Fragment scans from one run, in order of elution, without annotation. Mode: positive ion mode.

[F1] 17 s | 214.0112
125.998|77
149.029|66
173.978|100
174.010|69
174.989|96
185.039|76
193.016|80
196.046|72
197.001|69
199.042|79

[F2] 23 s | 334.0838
116.068|46
120.084|60
123.084|49
132.103|100
166.083|51
201.120|47
202.140|54
245.035|64
253.211|53
328.149|50

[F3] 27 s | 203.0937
100.026|100
115.012|66
132.079|82
132.103|81
139.074|94
157.116|71
157.133|74
173.118|87
201.117|77
203.095|76

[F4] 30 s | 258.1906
138.971|39
143.109|42
163.079|57
166.089|47
177.116|41
196.147|40
213.122|48
240.159|41
243.137|100
256.126|39

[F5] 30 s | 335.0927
173.960|81
177.010|69
200.979|66
210.106|64
243.110|93
293.999|71
316.183|69
317.111|72
325.121|66
333.218|100

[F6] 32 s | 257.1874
117.961|44
156.018|36
165.101|41
188.087|47
191.126|45
207.145|47
221.003|36
239.153|100
255.077|44
255.235|41

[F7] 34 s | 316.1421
88.116|61
102.093|65
142.938|62
159.093|56
171.035|60
216.014|45
216.122|100
251.908|65
279.123|52
300.156|54

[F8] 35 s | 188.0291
91.055|61
103.955|65
115.052|100
140.057|60
141.093|57
145.109|52
146.059|56
147.969|51
161.080|56
163.942|58

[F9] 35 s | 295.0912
105.898|13
142.016|16
160.134|100
160.992|16
161.137|29
224.147|18
237.238|13
259.126|14
276.138|21
293.244|44

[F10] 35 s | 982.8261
185.096|35
284.871|33
306.161|44
451.924|35
458.233|42
471.012|42
542.555|45
740.968|37
763.357|33
921.999|100

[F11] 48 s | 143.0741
95.903|62
97.969|88
111.042|24
125.096|100
130.053|92
141.046|64

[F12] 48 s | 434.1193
123.077|42
137.028|58
139.055|49
180.119|42
183.098|43
188.071|39
205.095|100
246.985|41
377.087|42
392.219|46

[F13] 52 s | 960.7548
205.102|96
495.186|92
539.865|86
710.820|78
749.939|78
842.889|76
846.481|100
850.847|78
863.110|86
901.449|94

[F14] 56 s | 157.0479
110.074|59
117.059|56
125.019|37
139.072|100
141.089|46
141.952|44

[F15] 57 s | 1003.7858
455.995|27
474.556|25
633.039|28
801.313|25
837.451|41
886.912|42
917.728|24
943.982|100
944.093|30
944.985|25

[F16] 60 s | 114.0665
79.867|80
82.463|100
110.973|87

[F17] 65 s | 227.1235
112.931|38
114.958|46
172.987|46
183.115|100
185.983|48
186.956|44
189.164|44
199.011|52
207.139|44
209.152|40

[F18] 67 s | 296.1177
95.087|51
160.137|36
161.136|38
163.975|33
183.074|32
185.945|44
257.253|100
258.252|31
272.963|34
277.045|46

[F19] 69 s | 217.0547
94.069|100
98.974|65
123.108|67
128.986|84
157.096|89
158.960|84
174.070|84
178.179|84
199.098|82
215.158|80

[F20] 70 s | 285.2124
114.093|82
115.095|92
197.999|84
202.191|100
226.966|73
239.099|73
248.244|87
267.158|76
283.153|79
283.179|97

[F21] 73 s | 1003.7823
223.100|18
261.138|18
283.157|18
437.966|18
468.182|14
904.978|14
940.822|18
943.989|100
945.000|16
986.942|21

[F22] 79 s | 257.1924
119.087|93
133.069|98
194.994|82
196.211|100
200.198|79
203.069|91
211.041|91
237.244|95
238.223|82
255.124|100

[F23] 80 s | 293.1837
159.086|16
160.132|100
181.079|15
209.042|19
210.022|16
212.986|19
255.121|19
273.223|15
274.210|14
291.085|14

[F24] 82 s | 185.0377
105.066|25
125.989|27
128.953|41
138.027|35
141.958|77
142.054|22
143.961|21
165.090|22
183.063|35
183.098|100

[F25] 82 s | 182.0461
76.110|74
97.969|78
100.992|60
109.148|74
111.061|97
124.963|66
132.975|76
141.963|66
142.974|62
163.115|100

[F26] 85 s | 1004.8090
767.961|18
834.562|15
862.503|18
889.046|15
942.062|16
943.985|100
945.003|48
945.981|15
946.007|23
951.560|19

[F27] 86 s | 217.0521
93.127|65
113.097|100
159.098|61
165.974|90
170.983|58
175.995|58
195.061|73
197.985|56
203.858|55
210.905|63

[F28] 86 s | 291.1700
97.096|64
128.111|53
139.041|58
158.837|58
160.135|59
199.135|63
225.108|100
246.014|77
248.775|55
257.214|55

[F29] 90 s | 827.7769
283.130|52
383.121|41
385.203|40
526.982|56
549.098|44
581.051|40
712.998|48
728.981|40
825.974|100
826.069|43

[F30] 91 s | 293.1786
96.081|34
147.045|37
160.136|100
161.136|70
165.050|34
182.087|37
200.043|41
205.073|34
244.104|36
246.048|40

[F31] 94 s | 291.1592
127.097|27
130.071|30
139.037|33
160.133|100
203.075|27
207.064|27
245.181|24
269.930|33
273.215|27
289.224|27

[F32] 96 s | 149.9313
130.003|44
132.001|47
135.101|100

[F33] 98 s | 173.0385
97.098|85
111.009|100
120.013|95
126.038|79
135.007|92
140.029|95
143.000|97
147.000|82
151.059|97
153.054|93

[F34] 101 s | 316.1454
112.995|68
124.968|66
125.052|73
137.096|79
183.109|100
196.978|73
215.003|66
216.131|73
226.900|74
236.904|66

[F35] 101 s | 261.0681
109.099|61
110.065|100
136.923|75
159.088|80
184.988|75
225.159|93
226.154|86
226.957|98
241.128|80
259.123|88

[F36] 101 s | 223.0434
141.957|100
158.063|58
159.968|44
166.130|44
168.006|51
203.114|45
206.041|44
207.073|41
207.102|52
221.042|41

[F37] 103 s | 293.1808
98.095|29
139.040|37
160.102|45
160.135|100
161.140|27
166.082|20
184.045|26
205.981|20
208.071|26
273.213|26

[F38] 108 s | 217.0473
128.048|37
130.883|33
144.079|100
150.034|33
155.068|46
181.052|33
181.082|37
183.100|73
201.106|36
203.001|33

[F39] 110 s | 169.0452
100.000|45
111.074|79
167.104|100

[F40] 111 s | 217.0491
120.899|29
127.059|25
128.044|23
128.989|35
144.083|100
165.089|31
183.102|49
188.076|35
188.970|25
214.062|25

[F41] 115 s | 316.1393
157.102|100
169.049|85
199.093|64
223.088|83
253.097|94
255.248|94
256.009|87
256.053|87
256.984|53
287.112|57

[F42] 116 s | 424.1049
115.041|21
123.049|25
139.039|56
179.065|19
223.093|97
225.113|40
247.139|21
291.087|100
311.143|19
336.253|20

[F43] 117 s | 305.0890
119.048|92
124.046|65
137.058|85
151.015|70
168.987|100
173.037|62
217.036|55
245.094|95
267.190|82
303.135|53

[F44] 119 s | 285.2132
106.117|50
123.834|48
134.092|55
205.193|47
217.098|64
217.890|48
223.103|100
239.118|58
266.124|50
283.152|77

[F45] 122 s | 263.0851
166.038|54
174.041|54
175.111|65
203.055|46
211.151|44
217.068|48
227.128|42
239.044|42
246.092|52
261.108|100

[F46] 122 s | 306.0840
122.037|77
132.988|68
137.059|100
167.993|91
172.098|88
178.961|82
201.052|75
232.071|68
237.020|69
290.074|72

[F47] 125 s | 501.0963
137.059|100
140.078|44
183.063|42
202.774|49
309.086|41
343.131|39
355.141|48
403.864|48
413.010|39
499.483|44

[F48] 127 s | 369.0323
83.059|57
137.060|100
167.070|42
209.077|41
282.297|50
293.010|50
324.199|43
330.099|50
339.680|50
367.159|55

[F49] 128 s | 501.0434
122.033|57
137.056|77
177.002|56
203.052|100
209.037|58
285.173|67
303.128|55
386.212|87
399.039|61
470.930|58

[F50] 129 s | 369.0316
85.937|100
152.892|86
159.111|81
180.956|79
182.117|83
221.033|78
223.093|81
268.076|88
293.180|76
367.201|83

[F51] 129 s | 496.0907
126.103|21
153.059|32
156.071|23
185.082|100
186.091|42
205.881|24
229.055|23
281.101|28
347.143|37
389.060|21

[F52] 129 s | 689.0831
211.852|32
329.246|37
341.326|37
369.118|100
370.145|35
373.121|35
433.969|37
501.219|34
535.045|39
569.039|39

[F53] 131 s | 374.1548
101.058|20
105.030|26
133.092|16
134.092|20
267.080|18
314.035|18
318.189|16
323.075|16
340.062|17
357.214|100

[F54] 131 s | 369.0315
122.034|80
167.074|71
191.101|78
235.219|100
256.161|71
289.028|69
306.973|91
309.100|74
333.092|74
344.104|69

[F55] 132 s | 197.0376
108.027|59
121.070|54
121.969|52
136.075|68
142.981|61
149.058|69
150.966|55
151.042|82
152.034|100
195.089|69

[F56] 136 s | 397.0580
167.070|100
168.073|35
179.105|35
205.070|34
209.080|56
210.091|33
344.063|33
356.098|39
364.153|35
395.147|35

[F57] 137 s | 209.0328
99.045|80
103.052|82
112.862|80
117.065|76
122.967|96
149.055|89
163.036|75
165.060|89
194.060|82
200.052|100

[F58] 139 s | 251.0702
97.063|64
100.890|61
135.083|67
166.046|70
209.091|76
218.058|79
229.076|100
233.163|63
235.109|66
249.217|70

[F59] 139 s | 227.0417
107.052|64
113.069|66
127.111|67
130.999|71
167.072|100
183.098|70
185.980|66
191.115|63
195.067|66
209.083|87

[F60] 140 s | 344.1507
133.084|33
153.054|24
185.079|54
211.116|19
215.099|33
221.139|21
251.734|23
311.124|25
327.201|100
328.207|28

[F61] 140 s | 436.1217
95.048|42
141.867|40
161.098|61
201.120|45
227.101|42
251.124|44
257.143|100
271.059|47
378.286|43
408.195|44

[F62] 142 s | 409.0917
183.066|67
193.901|74
241.150|100
295.016|74
330.110|97
353.189|93
364.833|94
368.224|78
395.271|68
400.380|80

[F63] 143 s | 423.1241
107.050|58
145.090|46
160.931|50
251.127|100
283.150|47
295.184|48
345.123|49
399.946|47
403.293|54
421.208|54

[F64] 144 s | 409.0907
227.053|98
228.059|83
241.165|91
293.119|93
316.151|95
319.188|84
320.658|86
331.036|88
398.658|81
402.857|100

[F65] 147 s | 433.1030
128.093|96
138.870|70
151.035|83
167.086|89
217.147|100
247.056|81
267.167|98
303.080|93
361.231|81
431.175|80

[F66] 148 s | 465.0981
213.109|30
279.124|100
281.135|87
283.160|40
285.136|41
330.117|34
342.238|35
445.268|37
447.406|59
449.153|31

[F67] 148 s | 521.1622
209.083|66
267.112|79
267.164|57
279.120|100
282.153|76
304.179|54
319.038|63
409.225|68
510.021|63
519.158|82

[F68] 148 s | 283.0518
99.951|18
127.079|16
165.052|18
196.071|18
209.100|18
209.120|23
219.108|16
231.138|17
265.144|47
281.136|100

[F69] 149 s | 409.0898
185.918|50
210.059|44
211.099|46
234.048|50
250.074|100
268.077|50
327.108|43
345.105|45
371.251|45
374.071|43

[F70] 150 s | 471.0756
172.911|50
200.066|46
283.164|48
310.045|51
331.090|50
354.061|52
413.257|63
437.147|48
455.706|49
468.258|100

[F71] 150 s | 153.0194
91.057|78
94.961|100
111.082|53
125.060|75
125.099|98

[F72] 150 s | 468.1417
140.050|71
165.029|100
234.088|79
268.063|85
268.092|76
284.149|83
286.193|86
301.070|85
397.796|83
404.108|76

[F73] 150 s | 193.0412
108.939|79
127.077|57
138.959|56
148.997|52
150.058|100
153.047|57
168.073|48
170.985|43
174.993|43
177.021|41

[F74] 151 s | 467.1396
131.068|45
155.081|40
244.089|62
253.113|42
281.131|37
287.149|100
423.195|47
451.835|42
453.152|45
465.269|42

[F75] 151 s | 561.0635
125.088|82
203.029|69
250.911|77
303.132|75
347.149|66
349.161|78
350.155|68
471.228|86
558.248|69
559.480|100

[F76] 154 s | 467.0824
181.065|72
246.957|80
259.113|76
273.124|70
287.122|71
335.045|72
389.869|87
393.102|70
458.953|100
463.492|97

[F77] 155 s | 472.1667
133.082|58
236.102|60
257.993|59
309.086|81
337.326|60
368.980|65
413.916|59
453.169|69
455.253|100
456.248|72

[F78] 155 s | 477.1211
107.057|59
115.043|61
133.047|72
149.060|58
149.092|59
173.102|71
209.120|84
257.098|60
295.101|95
329.158|100

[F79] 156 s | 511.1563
130.080|56
176.108|58
243.979|57
267.154|66
281.132|86
281.171|100
283.157|62
351.168|100
372.191|64
492.051|66

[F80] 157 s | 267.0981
137.056|65
187.093|100
205.127|54
206.080|51
209.088|51
226.109|60
235.249|51
259.106|56
265.109|92
265.132|74

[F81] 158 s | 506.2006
133.085|20
163.077|38
177.117|20
247.966|22
296.036|21
446.281|20
489.290|100
490.299|63
491.301|35
504.311|28

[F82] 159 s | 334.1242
110.973|34
113.150|28
147.076|44
153.094|30
157.064|27
160.132|100
215.127|75
217.141|27
247.170|33
283.144|27

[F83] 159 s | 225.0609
93.069|57
93.966|49
118.071|49
122.993|48
123.119|53
126.969|63
167.076|96
171.105|50
192.068|58
207.140|100

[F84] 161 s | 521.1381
101.068|66
182.055|100
207.136|61
211.096|87
265.158|64
281.134|65
316.173|74
363.136|63
377.101|80
519.185|93

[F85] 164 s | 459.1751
93.067|49
133.087|65
173.115|64
177.114|100
227.053|53
231.216|53
269.172|55
293.119|54
309.213|51
416.264|51

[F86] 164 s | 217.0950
133.064|70
138.099|89
141.077|72
150.024|72
183.100|70
189.089|69
196.121|100
198.114|81
205.087|73
215.131|75

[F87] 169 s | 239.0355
115.059|56
125.098|72
130.999|39
141.069|41
189.098|39
191.109|39
213.084|37
219.055|37
219.104|100
220.107|48

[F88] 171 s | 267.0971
80.008|32
109.105|33
151.111|29
159.078|40
180.060|28
207.102|28
249.115|61
250.079|37
265.106|64
265.142|100

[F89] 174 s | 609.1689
227.137|44
292.159|44
298.142|47
313.031|44
343.100|65
464.675|48
541.605|50
542.282|49
547.338|100
600.734|46

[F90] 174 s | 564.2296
133.088|18
177.109|15
181.053|18
199.081|13
265.165|18
307.155|25
466.212|13
547.331|100
548.339|33
549.326|14

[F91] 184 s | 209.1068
101.138|70
116.062|70
123.079|81
144.046|89
165.131|100
177.056|70
188.089|73
191.144|75
193.164|73
195.125|68

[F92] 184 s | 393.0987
147.007|75
179.038|77
213.052|75
285.159|82
327.086|80
333.128|75
343.100|100
352.086|78
360.202|86
391.135|80

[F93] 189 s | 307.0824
84.012|30
120.991|28
129.036|25
145.054|25
189.093|29
206.066|29
207.093|27
251.042|27
281.011|30
305.139|100

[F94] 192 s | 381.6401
141.105|45
173.081|47
231.068|55
298.169|43
298.682|40
363.185|55
371.235|50
378.975|39
379.164|100
379.207|71

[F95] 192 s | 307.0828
107.050|64
147.082|48
167.070|49
177.102|64
181.065|55
219.058|63
236.047|54
243.737|48
268.102|59
305.139|100

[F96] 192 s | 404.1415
133.086|100
144.080|51
177.112|74
179.044|54
219.126|54
241.137|49
360.195|59
373.246|53
379.215|49
393.228|78

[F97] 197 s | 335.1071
145.085|57
173.139|64
178.134|52
217.092|56
252.986|68
287.203|58
301.173|100
315.211|65
333.126|53
333.172|72

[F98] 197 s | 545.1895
177.117|37
181.049|100
199.062|27
283.147|33
320.130|33
325.092|33
343.108|37
401.189|27
527.187|45
542.272|36

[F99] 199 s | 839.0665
151.042|34
175.074|34
181.048|100
313.091|47
497.181|33
509.279|34
527.187|34
572.210|33
628.929|38
796.362|47

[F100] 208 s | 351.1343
147.026|31
211.138|34
235.092|63
265.067|33
277.108|32
280.161|34
333.212|36
335.202|32
349.163|100
349.197|86

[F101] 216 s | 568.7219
137.060|70
192.084|89
205.045|74
240.069|74
269.083|71
295.693|97
549.302|76
549.806|72
565.739|80
567.221|100

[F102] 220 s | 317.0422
95.085|77
109.051|80
109.103|73
146.874|70
218.081|85
220.116|74
233.154|68
251.101|100
255.235|66
259.061|68

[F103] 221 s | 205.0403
109.103|27
115.054|100
144.063|23
146.137|24
147.048|24
165.052|25
165.137|22
173.062|52
174.059|41
190.064|22

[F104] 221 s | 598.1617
181.089|40
184.072|100
239.145|40
293.078|39
350.714|40
353.142|43
417.146|47
455.251|39
570.212|40
595.297|86

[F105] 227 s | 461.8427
107.052|65
199.125|100
221.119|70
265.169|63
301.115|71
370.109|66
409.197|69
427.256|75
443.167|74
460.265|92

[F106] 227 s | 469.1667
133.082|37
144.075|27
177.116|27
204.148|27
221.140|29
295.139|30
333.099|30
351.198|28
466.293|48
467.255|100

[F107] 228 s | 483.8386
153.059|51
155.095|67
177.113|67
394.144|45
441.150|100
474.265|45
476.956|47
481.277|70
481.986|58
482.237|52

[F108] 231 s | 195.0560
94.945|45
121.102|74
131.010|77
135.122|100
154.968|73
161.034|61
174.993|71
177.129|79

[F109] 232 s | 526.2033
177.057|80
243.154|77
254.149|84
282.093|85
345.134|80
355.125|75
520.292|89
520.654|81
523.280|100
524.294|81

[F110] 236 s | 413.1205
107.083|90
156.083|83
171.050|88
199.079|88
251.170|86
285.136|97
327.130|91
375.217|90
411.202|100
411.218|86

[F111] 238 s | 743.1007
127.079|57
179.073|54
387.143|100
395.152|61
585.593|61
597.704|54
619.666|57
683.919|57
734.045|55
739.399|71

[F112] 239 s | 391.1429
204.128|15
245.139|19
265.154|15
355.253|15
359.240|17
373.221|100
374.223|15
381.805|20
389.146|21
389.202|18

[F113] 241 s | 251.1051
111.114|33
141.022|37
148.104|33
155.107|34
163.110|32
166.033|36
203.997|32
205.099|39
233.078|40
249.150|100

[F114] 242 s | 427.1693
183.053|54
202.831|61
228.257|55
233.160|53
283.164|60
303.205|60
351.206|53
391.251|54
407.677|60
425.249|100

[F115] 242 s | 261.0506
116.066|100
124.053|70
134.088|80
157.042|71
169.788|67
173.013|59
181.060|67
223.082|58
237.103|71
249.076|52

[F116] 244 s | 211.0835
99.041|32
127.068|41
133.030|54
149.063|53
169.140|38
175.151|36
181.087|35
193.118|45
193.140|43
209.086|100

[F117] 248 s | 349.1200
125.068|52
138.137|50
191.142|55
246.151|51
292.172|57
301.111|61
303.145|68
314.067|51
333.231|52
347.178|100

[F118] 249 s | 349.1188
133.099|87
165.136|83
195.106|87
223.067|100
227.086|100
281.088|87
306.140|94
320.166|87
331.155|87
331.184|85

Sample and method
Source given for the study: Homo sapiens
Acquired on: maXis
Study: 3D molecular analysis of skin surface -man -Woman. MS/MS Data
